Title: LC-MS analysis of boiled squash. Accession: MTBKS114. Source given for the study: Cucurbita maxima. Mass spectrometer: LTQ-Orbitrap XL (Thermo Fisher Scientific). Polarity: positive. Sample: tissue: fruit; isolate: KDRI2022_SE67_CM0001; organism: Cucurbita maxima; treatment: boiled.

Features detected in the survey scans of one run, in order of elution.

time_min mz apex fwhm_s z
6.38 674.272 1.7e5 7 -
6.38 193.071 1.7e5 15 -
6.38 302.144 1.5e5 7 -
6.38 981.474 1.5e5 9 2
6.38 547.145 1.4e5 12 -
6.38 477.181 1.3e5 12 -
6.38 629.250 1.1e5 6 -
6.38 727.209 1.0e5 10 -
6.38 218.113 8.1e4 6 -
6.38 185.128 7.6e4 12 -
6.38 289.057 7.3e4 10 -
6.38 567.151 6.1e4 10 -
6.38 452.129 6.0e4 10 -
6.40 723.196 4.8e5 10 1
6.40 365.105 3.0e5 38 1
6.40 127.050 2.9e5 6 -
6.40 446.187 1.8e5 9 1
6.40 957.370 1.5e5 6 2
6.40 783.217 1.4e5 7 1
6.40 707.222 1.3e5 9 1
6.40 268.140 1.2e5 6 -
6.40 142.086 1.1e5 6 -
6.40 1146.755 1.1e5 16 1
6.40 541.141 9.7e4 13 2
6.40 885.249 9.5e4 15 1
6.40 134.574 8.0e4 6 -
6.40 461.150 7.8e4 6 -
6.40 712.199 7.6e4 8 -
6.40 1152.532 7.5e4 7 -
6.40 410.026 7.3e4 6 -
6.40 249.108 7.2e4 7 -
6.40 158.003 6.5e4 9 -
6.40 533.155 6.3e4 8 2
6.43 864.320 5.7e5 10 1
6.43 255.107 5.0e5 6 -
6.43 272.134 3.3e5 8 -
6.43 1206.436 3.1e5 9 1
6.43 174.076 1.9e5 6 -
6.43 300.165 1.9e5 7 -
6.43 1065.312 1.6e5 9 1
6.43 325.106 1.0e5 17 -
6.43 247.184 9.9e4 13 -
6.43 294.264 9.1e4 15 -
6.43 709.198 8.0e4 10 -
6.43 883.258 6.9e4 6 -
6.43 1128.428 6.6e4 9 -
6.43 1215.442 6.4e4 17 2
6.43 1407.430 6.1e4 6 -
6.45 117.074 5.7e5 5 1
6.45 1386.500 4.0e5 23 1
6.45 276.119 2.7e5 8 -
6.45 892.351 7.7e4 9 -
6.45 386.165 6.5e4 29 -
6.45 277.092 6.4e4 32 -
6.45 1387.002 6.4e4 9 -
6.45 1108.885 6.0e4 11 -
6.48 550.234 5.9e5 11 1
6.48 730.298 5.5e5 17 1
6.48 523.187 4.1e5 17 1
6.48 251.076 3.3e5 11 -
6.48 361.134 2.9e5 17 -
6.48 1189.409 1.7e5 12 1
6.48 1073.418 1.0e5 14 -
6.48 436.342 9.3e4 17 1
6.48 235.175 6.6e4 34 -
6.48 1008.363 6.6e4 11 -
6.50 504.192 5.6e5 11 1
6.50 144.066 3.3e5 34 -
6.50 143.081 2.4e5 8 -
6.50 620.240 1.4e5 9 -
6.50 116.073 1.3e5 5 -
6.50 666.245 1.2e5 9 1
6.50 800.303 1.1e5 8 -
6.50 1142.420 8.9e4 6 1
6.50 525.121 7.2e4 11 -
6.50 1450.500 6.2e4 8 2
6.53 1027.357 3.2e5 14 1
6.53 497.198 3.1e5 9 1
6.53 161.088 2.6e5 9 -
6.53 370.171 2.6e5 11 -
6.53 326.011 2.5e5 9 -
6.53 116.069 2.1e5 5 -
6.53 328.008 2.1e5 9 -
6.53 1369.472 2.0e5 12 1
6.53 363.069 1.8e5 9 -
6.53 247.081 1.2e5 9 -
6.53 811.272 1.2e5 8 1
6.53 288.155 1.2e5 12 -
6.53 388.190 9.5e4 9 -
6.53 1108.383 7.5e4 9 1
6.53 116.074 7.1e4 6 -
6.53 1369.976 6.2e4 9 2
6.53 330.005 6.0e4 8 -
6.55 161.096 3.9e5 6 -
6.55 115.087 3.4e5 8 -
6.55 659.251 3.0e5 9 1
6.55 665.261 2.5e5 8 1
6.55 1072.414 2.3e5 15 -
6.55 821.304 1.3e5 8 1
6.55 1117.388 1.1e5 11 2
6.55 161.099 8.2e4 8 -
6.55 388.193 6.6e4 11 -
6.55 1198.414 6.5e4 9 2
6.58 173.090 2.5e5 17 -
6.58 839.314 2.3e5 12 1
6.58 845.325 2.2e5 9 -
6.58 148.097 1.7e5 9 -
6.58 1187.442 1.5e5 9 1
6.58 218.150 1.2e5 9 -
6.58 146.118 1.1e5 6 -
6.58 161.086 1.1e5 9 -
6.58 1001.367 7.7e4 9 -
6.61 180.032 4.8e5 8 -
6.61 522.149 3.7e5 8 1
6.61 1019.378 3.7e5 15 1
6.61 161.096 2.0e5 8 -
6.61 147.022 1.2e5 8 -
6.61 1181.431 1.0e5 12 -
6.61 365.203 6.1e4 9 -
6.63 1199.442 4.4e5 9 1
6.63 353.155 2.4e5 12 1
6.63 345.177 1.3e5 9 -
6.63 1292.971 1.0e5 11 2
6.63 1371.003 9.3e4 6 -
6.63 174.089 8.8e4 11 -
6.63 712.200 8.6e4 12 2
6.63 131.082 6.9e4 14 -
6.63 1199.944 6.6e4 6 -
6.63 1361.496 6.1e4 14 1
6.66 547.234 4.6e5 7 1
6.66 190.119 1.4e5 7 -
6.66 272.113 1.3e5 9 -
6.66 560.079 1.2e5 11 -
6.66 666.175 9.5e4 7 -
6.66 445.203 7.9e4 7 -
6.66 609.224 7.8e4 11 -
6.66 324.059 7.4e4 6 -
6.66 176.011 6.8e4 6 -
6.68 457.203 4.9e5 7 1
6.68 447.171 3.4e5 7 1
6.68 117.055 3.3e5 11 -
6.68 360.186 3.1e5 7 -
6.68 487.213 2.8e5 6 -
6.68 599.239 2.2e5 6 -
6.68 135.065 1.8e5 7 -
6.68 657.245 1.4e5 7 -
6.68 173.095 1.2e5 15 -
6.68 799.319 9.4e4 6 -
6.68 360.161 9.3e4 32 -
6.68 541.141 8.8e4 19 -
6.68 394.182 8.0e4 7 -
6.68 226.071 7.6e4 6 -
6.68 485.198 7.3e4 9 -
6.71 105.055 5.2e5 7 -
6.71 332.155 4.2e5 8 -
6.71 323.074 4.1e5 8 -
6.71 327.128 3.4e5 7 1
6.71 746.329 2.8e5 20 1
6.71 627.234 2.7e5 9 1
6.71 335.064 2.5e5 8 -
6.71 644.261 2.2e5 8 1
6.71 171.076 2.1e5 6 -
6.71 344.155 2.0e5 11 -
6.71 593.192 1.8e5 9 -
6.71 353.084 1.3e5 8 -
6.71 986.378 1.3e5 8 -
6.71 465.181 1.2e5 9 -
6.71 677.180 8.4e4 6 -
6.71 477.181 8.1e4 9 -
6.71 335.145 7.8e4 16 -
6.71 219.097 6.3e4 11 -
6.73 178.071 3.7e5 8 -
6.73 223.081 2.6e5 8 -
6.73 981.474 1.9e5 22 -
6.73 360.158 1.3e5 12 -
6.73 370.083 1.0e5 19 -
6.73 373.134 8.4e4 6 -
6.73 610.219 7.3e4 6 -
6.73 513.086 7.3e4 12 -
6.73 1152.532 6.1e4 14 2
6.76 258.118 1.6e5 8 -
6.76 425.176 1.6e5 8 -
6.76 272.134 1.2e5 6 -
6.76 255.107 9.8e4 6 -
6.76 197.102 9.1e4 8 -
6.76 308.134 7.1e4 6 -
6.76 279.047 7.0e4 16 -
6.76 473.108 6.9e4 10 -
6.76 280.129 6.5e4 6 -
6.76 929.346 6.0e4 6 -
6.78 306.048 1.9e5 8 -
6.78 235.184 1.7e5 13 -
6.78 235.176 1.1e5 11 -
6.78 1026.373 1.0e5 8 1
6.78 360.141 1.0e5 12 1
6.78 237.018 1.0e5 7 -
6.78 885.249 1.0e5 8 -
6.78 547.145 9.6e4 20 -
6.78 134.045 8.4e4 25 -
6.78 527.158 7.8e4 10 -
